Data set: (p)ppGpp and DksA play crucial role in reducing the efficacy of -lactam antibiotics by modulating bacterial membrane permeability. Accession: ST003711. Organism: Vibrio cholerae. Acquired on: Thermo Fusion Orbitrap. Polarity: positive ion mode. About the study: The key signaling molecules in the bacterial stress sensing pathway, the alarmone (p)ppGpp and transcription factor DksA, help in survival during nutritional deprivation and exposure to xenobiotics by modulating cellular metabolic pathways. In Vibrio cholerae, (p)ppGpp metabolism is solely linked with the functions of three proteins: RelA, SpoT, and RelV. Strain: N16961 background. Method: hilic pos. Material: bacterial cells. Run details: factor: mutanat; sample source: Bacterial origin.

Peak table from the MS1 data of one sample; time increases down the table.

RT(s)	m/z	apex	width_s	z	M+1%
883	510.677	5.7e3	18	-	-
887	90.055	1.1e4	724	-	-
889	345.087	5.6e3	41	-	-
889	473.265	5.5e3	46	-	-
890	132.150	5.8e3	92	-	-
890	111.092	5.3e3	34	-	-
892	141.005	7.1e3	115	-	-
894	294.929	2.4e4	508	-	-
894	429.089	6.2e3	73	-	-
894	236.831	5.4e3	57	-	-
894	86.097	5.4e3	67	-	-
896	167.048	7.1e3	458	-	-
896	252.919	6.4e3	133	-	-
896	127.112	6.3e3	55	-	-
896	434.747	6.1e3	43	-	-
897	211.169	6.1e3	305	-	-
899	168.123	5.4e3	275	-	-
899	183.138	5.3e3	64	-	-
899	560.630	5.3e3	25	-	-
903	457.272	7.3e3	119	-	-
903	394.347	6.8e3	311	-	-
903	248.230	6.5e3	11	-	-
905	144.102	5.8e3	121	-	-
905	145.097	5.7e3	83	-	-
906	106.086	5.2e3	12	-	-
908	195.123	1.0e4	27	-	-
912	484.076	5.5e3	78	-	-
913	280.950	6.2e3	158	-	-
913	334.865	5.4e3	185	-	-
915	164.136	1.1e4	341	-	-
919	166.052	5.4e3	117	-	-
921	351.330	5.4e3	23	-	-
921	95.061	5.2e3	50	-	-
922	611.185	6.1e3	21	-	-
926	180.978	7.5e3	494	-	-
926	141.066	5.3e3	28	-	-
929	195.123	1.2e4	23	-	-
929	270.829	8.2e3	431	-	-
931	484.653	6.0e3	32	-	-
933	485.073	5.8e3	39	-	-
936	266.839	5.8e3	154	-	-
938	191.128	5.6e3	18	-	-
940	195.123	1.1e4	21	-	-
940	289.141	5.3e3	80	-	-
942	420.319	3.7e4	696	-	-
944	306.264	6.8e3	612	-	-
944	508.679	5.3e3	78	-	-
947	132.150	5.5e3	12	-	-
949	448.117	5.4e3	43	-	-
949	572.677	5.4e3	25	-	-
949	284.805	5.3e3	41	-	-
949	190.107	5.2e3	64	-	-
949	239.201	5.2e3	23	-	-
951	201.026	7.2e3	204	-	-
951	436.647	5.3e3	94	-	-
954	176.093	5.7e3	21	-	-
956	217.107	2.1e4	589	-	-
956	183.061	1.3e4	456	-	-
956	170.118	8.7e3	34	-	-
956	185.117	6.3e3	291	-	-
956	484.556	6.2e3	78	-	-
958	234.134	1.0e4	408	-	-
961	107.070	2.0e4	744	-	-
961	175.133	1.2e4	110	-	-
961	195.123	9.4e3	7	-	-
961	346.740	5.2e3	20	-	-
965	142.035	1.8e4	422	-	-
965	326.851	6.3e3	410	-	-
965	143.082	5.7e3	69	-	-
970	195.123	9.8e3	14	-	-
970	253.180	6.5e3	176	-	-
972	137.107	5.8e3	151	-	-
974	392.652	5.7e3	50	-	-
974	416.215	5.6e3	138	-	-
974	473.265	5.2e3	37	-	-
975	392.288	5.5e3	32	-	-
975	123.085	5.4e3	67	-	-
975	98.919	5.3e3	76	-	-
977	380.707	5.5e3	51	-	-
977	239.201	5.2e3	20	-	-
979	177.055	5.2e3	53	-	-
983	246.790	6.2e3	248	-	-
984	392.658	6.0e3	37	-	-
986	124.024	1.0e4	174	-	-
988	139.148	1.4e4	729	-	-
988	202.056	8.0e3	55	-	-
988	122.060	6.2e3	211	-	-
988	538.163	5.2e3	39	-	-
997	611.185	5.8e3	151	-	-
1004	195.123	1.2e4	30	-	-
1004	331.284	7.3e3	208	-	-
1004	237.185	6.0e3	20	-	-
1004	176.093	5.2e3	20	-	-
1009	466.149	6.6e3	62	-	-
1009	473.265	6.2e3	90	-	-
1009	141.066	5.3e3	53	-	-
1014	247.227	2.3e4	752	-	-
1018	116.017	1.4e4	421	-	-
1018	173.117	6.4e3	112	-	-
1018	372.830	5.3e3	20	-	-
1020	177.007	1.7e4	234	-	-
1022	158.013	6.0e4	524	-	-
1022	421.322	7.2e3	181	-	-
1023	368.862	5.4e3	105	-	-
1027	98.060	6.4e3	66	-	-
1029	111.117	2.2e4	279	-	-
1029	546.653	5.8e3	122	-	-
1030	100.076	1.2e4	321	-	-
1030	263.249	9.3e3	145	-	-
1030	179.128	5.3e3	37	-	-
1032	195.977	5.7e3	46	-	-
1036	137.133	3.3e4	193	-	-
1036	195.123	1.2e4	20	-	-
1036	310.201	5.5e3	18	-	-
1036	484.653	5.2e3	89	-	-
1038	289.141	5.3e3	75	-	-
1039	98.975	1.5e4	353	-	-
1043	176.023	1.3e4	328	-	-
1043	345.087	6.5e3	213	-	-
1045	252.919	5.7e3	122	-	-
1045	142.086	5.3e3	76	-	-
1045	200.184	5.2e3	34	-	-
1046	155.143	8.2e3	307	-	-
1048	376.788	5.4e3	25	-	-
1050	185.154	1.0e4	238	-	-
1052	175.133	1.2e4	108	-	-
1052	162.076	6.1e3	259	-	-
1052	280.950	5.6e3	98	-	-
1054	137.133	3.4e4	23	-	-
1054	195.123	1.2e4	20	-	-
1054	153.091	7.7e3	98	-	-
1054	183.138	6.5e3	149	-	-
1054	181.122	5.7e3	185	-	-
1054	270.810	5.4e3	80	-	-
1055	466.149	6.8e3	27	-	-
1061	263.249	7.3e3	9	-	-
1061	392.658	6.0e3	94	-	-
1062	120.966	5.4e3	21	-	-
1062	195.977	5.2e3	25	-	-
1064	84.045	6.1e3	213	-	-
1064	421.322	6.1e3	89	-	-
1064	138.055	5.2e3	34	-	-
1066	195.123	1.0e4	20	-	-
1066	197.154	9.1e3	234	-	-
1066	141.066	6.7e3	105	-	-
1068	137.133	3.7e4	107	-	-
1068	318.843	9.0e3	367	-	-
1068	86.060	8.1e3	128	-	-
1068	213.847	5.3e3	52	-	-
1069	465.143	6.7e4	264	-	-
1069	139.075	1.5e4	280	-	-
1069	371.101	1.4e4	172	-	-
1069	209.154	8.8e3	185	-	-
1069	116.986	8.0e3	107	-	-
1069	115.088	6.7e3	225	-	-
1071	288.225	1.7e4	181	-	-
1071	241.216	1.2e4	186	-	-
1071	269.248	7.1e3	213	-	-
1071	229.143	5.4e3	174	-	-
1073	213.185	8.4e3	266	-	-
1073	75.092	7.7e3	115	-	-
1073	226.159	7.6e3	112	-	-
1075	278.952	1.6e4	440	-	-
1075	187.133	5.4e3	32	-	-
1075	416.215	5.4e3	91	-	-
1077	141.005	5.7e3	78	-	-
1077	392.288	5.2e3	169	-	-
1078	446.119	3.4e4	243	-	-
1078	109.076	1.8e4	238	-	-
1078	169.122	1.0e4	163	-	-
1078	268.104	6.4e3	280	-	-
1080	200.173	1.1e4	252	-	-
1080	263.249	6.8e3	20	-	-
1080	253.216	6.7e3	268	-	-
1082	118.069	8.1e3	199	-	-
1082	392.652	5.5e3	89	-	-
1084	73.065	1.2e4	167	-	-
1084	195.123	1.1e4	23	-	-
1084	484.076	5.9e3	27	-	-
1086	447.117	2.4e4	272	-	-
1086	140.115	1.6e4	208	-	-
1086	262.978	6.6e3	284	-	-
1087	218.034	1.5e4	289	-	-
1087	310.820	5.4e3	32	-	-
1091	155.107	8.9e3	238	-	-
1093	199.169	7.0e4	300	-	-
1093	153.127	2.3e4	277	-	-
1093	141.164	1.9e4	744	-	-
1093	158.997	1.4e4	215	-	-
1093	125.096	9.8e3	91	-	-
1093	141.091	7.7e3	146	-	-
1094	184.045	2.7e4	371	-	-
1094	466.140	2.3e4	240	-	-
1094	81.070	1.3e4	227	-	-
1094	138.919	7.6e3	137	-	-
1094	225.185	5.9e3	100	-	-
1096	305.252	2.0e4	307	-	-
1096	183.102	8.9e3	107	-	-
1096	236.113	6.8e3	52	-	-
1096	188.128	5.4e3	266	-	-
